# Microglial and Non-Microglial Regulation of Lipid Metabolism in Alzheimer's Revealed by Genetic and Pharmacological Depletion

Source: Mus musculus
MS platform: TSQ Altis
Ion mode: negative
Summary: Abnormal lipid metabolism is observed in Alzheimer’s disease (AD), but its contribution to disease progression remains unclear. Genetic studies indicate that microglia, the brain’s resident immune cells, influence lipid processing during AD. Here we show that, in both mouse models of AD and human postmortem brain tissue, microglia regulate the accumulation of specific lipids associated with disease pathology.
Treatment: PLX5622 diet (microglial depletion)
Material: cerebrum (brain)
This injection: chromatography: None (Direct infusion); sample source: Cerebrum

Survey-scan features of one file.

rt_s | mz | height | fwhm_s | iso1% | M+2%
2 | 928.2 | 8.8e3 | 9 | - | -
2 | 816.1 | 2.4e4 | 5 | - | -
2 | 827.8 | 2.0e4 | 3 | - | -
2 | 928.8 | 1.9e4 | 4 | - | -
2 | 871.4 | 1.2e4 | 5 | - | -
2 | 874.6 | 9.4e3 | 6 | - | -
2 | 880.0 | 9.2e3 | 5 | - | -
2 | 965.2 | 8.8e3 | 4 | - | -
2 | 964.1 | 7.8e3 | 5 | - | -
3 | 959.0 | 1.4e4 | 2 | - | -
3 | 987.5 | 1.4e4 | 4 | - | -
3 | 895.5 | 1.1e4 | 9 | - | -
4 | 700.4 | 2.0e4 | 4 | - | -
4 | 976.7 | 1.8e4 | 5 | - | -
4 | 867.5 | 1.3e4 | 3 | - | -
4 | 969.6 | 9.0e3 | 9 | - | -
4 | 624.9 | 7.9e3 | 6 | - | -
4 | 674.7 | 7.8e3 | 11 | - | -
5 | 997.6 | 1.7e4 | 6 | - | -
5 | 718.9 | 1.6e4 | 5 | - | -
5 | 732.8 | 1.4e4 | 6 | 68 | -
5 | 875.0 | 1.3e4 | 6 | - | -
5 | 718.0 | 1.3e4 | 6 | - | -
5 | 724.9 | 1.2e4 | 4 | - | -
5 | 913.1 | 1.0e4 | 8 | - | -
5 | 989.3 | 7.5e3 | 5 | - | -
6 | 884.7 | 2.1e4 | 3 | - | -
6 | 601.0 | 1.8e4 | 7 | - | -
6 | 984.9 | 1.7e4 | 4 | - | -
6 | 613.4 | 1.4e4 | 7 | - | -
6 | 841.2 | 1.3e4 | 5 | - | -
6 | 966.1 | 8.8e3 | 9 | - | -
6 | 667.0 | 5.6e3 | 4 | - | -
6 | 934.2 | 1.8e4 | 4 | - | -
6 | 737.9 | 1.5e4 | 6 | - | -
6 | 698.8 | 1.5e4 | 4 | - | -
6 | 691.5 | 1.1e4 | 4 | - | -
6 | 689.2 | 1.0e4 | 4 | - | -
6 | 643.3 | 9.1e3 | 11 | - | -
6 | 803.0 | 8.5e3 | 3 | - | -
